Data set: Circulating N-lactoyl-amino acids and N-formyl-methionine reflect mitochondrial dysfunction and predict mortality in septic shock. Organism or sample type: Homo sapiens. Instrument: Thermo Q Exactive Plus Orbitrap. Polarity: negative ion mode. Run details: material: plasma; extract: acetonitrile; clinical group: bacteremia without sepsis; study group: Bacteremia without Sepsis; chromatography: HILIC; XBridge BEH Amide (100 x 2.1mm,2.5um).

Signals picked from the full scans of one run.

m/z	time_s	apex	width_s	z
332.017	227	5.5e4	9	-
220.887	227	5.2e4	24	-
126.020	227	4.4e4	25	-
156.912	227	3.7e4	9	-
241.217	227	3.6e4	17	-
169.087	227	3.3e4	19	-
170.046	227	3.2e4	16	-
279.938	227	3.0e4	21	-
253.145	229	4.1e5	9	1
113.024	229	1.9e5	11	-
406.976	229	1.3e5	9	-
325.165	229	1.3e5	7	-
337.058	229	1.1e5	7	-
115.004	229	1.1e5	16	-
143.131	229	8.7e4	6	-
356.915	229	6.0e4	40	-
336.061	229	6.0e4	6	-
243.160	229	5.5e4	9	-
113.061	229	5.3e4	20	-
297.027	229	5.0e4	9	-
233.084	230	7.0e5	7	1
217.108	230	2.6e5	7	-
236.103	230	2.4e5	6	-
137.987	230	2.3e5	6	-
312.908	230	2.1e5	9	-
216.981	230	1.9e5	6	-
232.087	230	1.7e5	7	-
303.002	230	1.6e5	11	-
202.072	230	1.2e5	10	-
204.088	230	1.1e5	5	-
327.162	230	8.5e4	6	-
235.106	230	5.9e4	5	-
216.993	230	4.6e4	13	-
208.062	230	3.8e4	9	-
224.028	231	7.3e5	7	-
210.932	231	3.1e5	7	-
181.072	231	2.1e5	7	-
234.931	231	1.8e5	7	-
100.023	231	1.8e5	6	-
163.007	231	1.6e5	6	-
248.064	231	1.4e5	11	-
242.044	231	1.4e5	9	-
269.100	231	1.2e5	6	-
206.017	231	1.2e5	10	-
214.997	231	1.2e5	14	-
262.039	231	1.2e5	5	-
121.051	231	1.2e5	9	-
226.023	231	1.2e5	6	-
278.938	231	1.0e5	10	-
197.046	231	9.9e4	5	-
179.056	231	7.0e4	10	-
236.928	231	6.4e4	41	-
171.832	231	6.2e4	11	-
271.041	231	6.2e4	8	-
139.038	231	5.8e4	12	-
259.113	231	4.7e4	6	-
177.040	231	4.4e4	11	-
122.036	231	4.1e4	16	-
110.036	231	4.1e4	15	-
94.005	231	3.6e4	14	-
302.005	231	3.4e4	6	-
252.942	232	7.8e5	10	-
164.840	232	7.6e5	7	-
315.042	232	7.1e5	7	1
267.073	232	6.2e5	5	-
213.017	232	6.1e5	7	-
174.964	232	5.9e5	9	-
219.037	232	5.4e5	7	-
220.971	232	4.2e5	9	-
303.050	232	3.8e5	6	-
131.071	232	3.6e5	6	-
166.835	232	3.6e5	6	-
345.165	232	3.3e5	5	-
254.939	232	3.2e5	10	-
235.068	232	3.0e5	7	-
238.913	232	2.7e5	7	-
343.995	232	2.5e5	7	-
332.077	232	2.3e5	5	-
193.035	232	2.2e5	5	-
215.014	232	2.1e5	7	-
176.961	232	2.0e5	9	-
159.939	232	2.0e5	5	-
251.945	232	1.9e5	11	-
168.832	232	1.8e5	6	-
222.968	232	1.8e5	9	-
173.968	232	1.4e5	9	-
157.037	232	1.2e5	8	-
261.001	232	1.1e5	6	-
159.845	232	1.1e5	9	-
488.999	232	1.1e5	6	-
166.984	232	1.1e5	11	-
253.942	232	1.1e5	42	-
187.061	232	1.0e5	11	-
305.047	232	1.0e5	5	-
296.100	232	1.0e5	5	-
263.051	232	1.0e5	5	-
183.016	232	9.2e4	4	-
167.837	232	9.1e4	14	-
156.043	232	8.7e4	10	-
300.067	232	8.7e4	8	-
87.020	232	7.6e4	22	-
275.036	232	7.3e4	10	-
171.103	232	7.2e4	39	-
173.057	232	7.1e4	6	-
222.991	232	6.9e4	9	-
279.039	232	6.2e4	10	-
175.964	232	5.8e4	9	-
373.101	232	5.7e4	6	-
342.078	232	5.1e4	8	-
112.896	232	5.1e4	15	-
146.051	232	5.1e4	5	-
163.839	232	5.0e4	8	-
301.052	232	5.0e4	10	-
114.997	232	4.6e4	18	-
154.062	232	3.8e4	6	-
196.843	232	3.2e4	11	-
201.027	233	6.0e5	8	-
276.978	233	5.3e5	9	-
98.967	233	4.1e5	15	-
269.067	233	3.9e5	5	-
158.021	233	3.7e5	8	-
132.900	233	3.6e5	8	-
115.015	233	3.5e5	9	-
154.881	233	3.0e5	10	-
140.913	233	2.9e5	14	-
157.027	233	2.8e5	7	-
174.077	233	2.7e5	6	-
294.993	233	2.5e5	6	-
269.051	233	2.3e5	6	-
182.032	233	2.3e5	17	-
147.047	233	2.3e5	7	-
195.906	233	2.2e5	8	-
191.083	233	2.1e5	4	-
278.975	233	2.0e5	8	-
225.113	233	1.9e5	5	-
371.105	233	1.7e5	9	-
142.910	233	1.7e5	15	-
221.034	233	1.7e5	7	-
200.986	233	1.6e5	9	-
275.982	233	1.5e5	8	-
148.991	233	1.5e5	8	-
128.999	233	1.5e5	5	-
186.077	233	1.4e5	8	-
117.929	233	1.2e5	14	-
159.024	233	1.1e5	7	-
161.842	233	1.0e5	10	-
153.869	233	1.0e5	6	-
277.978	233	1.0e5	8	-
224.819	233	9.3e4	9	-
130.996	233	9.0e4	5	-
237.066	233	9.0e4	7	-
168.858	233	8.6e4	10	-
155.866	233	7.5e4	5	-
442.142	233	7.1e4	8	-
138.890	233	6.2e4	8	-
114.031	233	5.7e4	6	-
237.003	233	5.6e4	6	-
221.053	233	5.5e4	6	-
130.087	233	5.5e4	14	-
236.953	233	5.5e4	11	-
398.104	233	5.2e4	9	-
229.048	233	5.0e4	6	-
124.040	233	4.2e4	33	-
196.903	233	3.8e4	8	-
127.040	233	2.7e4	14	-
210.842	235	6.2e5	9	-
241.145	235	5.0e5	5	-
173.004	235	4.9e5	5	-
208.845	235	4.6e5	9	-
251.129	235	4.5e5	6	1
197.808	235	3.4e5	19	-
199.038	235	3.3e5	6	-
212.839	235	3.2e5	9	-
130.957	235	2.7e5	8	-
284.775	235	2.6e5	9	-
272.795	235	2.2e5	9	-
199.805	235	1.7e5	18	-
282.778	235	1.6e5	9	-
175.001	235	1.5e5	6	-
293.176	235	1.5e5	10	-
525.271	235	1.4e5	8	1
226.816	235	1.3e5	10	-
231.064	235	1.3e5	5	-
386.715	235	1.2e5	8	-
132.954	235	1.2e5	6	-
169.834	235	1.1e5	13	-
342.734	235	1.1e5	9	-
329.153	235	9.6e4	6	-
344.731	235	9.3e4	9	-
166.861	235	8.3e4	10	-
109.041	235	8.2e4	20	-
442.677	235	7.9e4	8	-
288.769	235	7.8e4	9	-
228.813	235	7.0e4	8	-
214.836	235	6.4e4	10	-
446.671	235	6.3e4	6	-
346.728	235	5.7e4	6	-
217.011	235	5.7e4	8	-
504.630	235	5.4e4	6	-
458.651	235	5.1e4	8	-
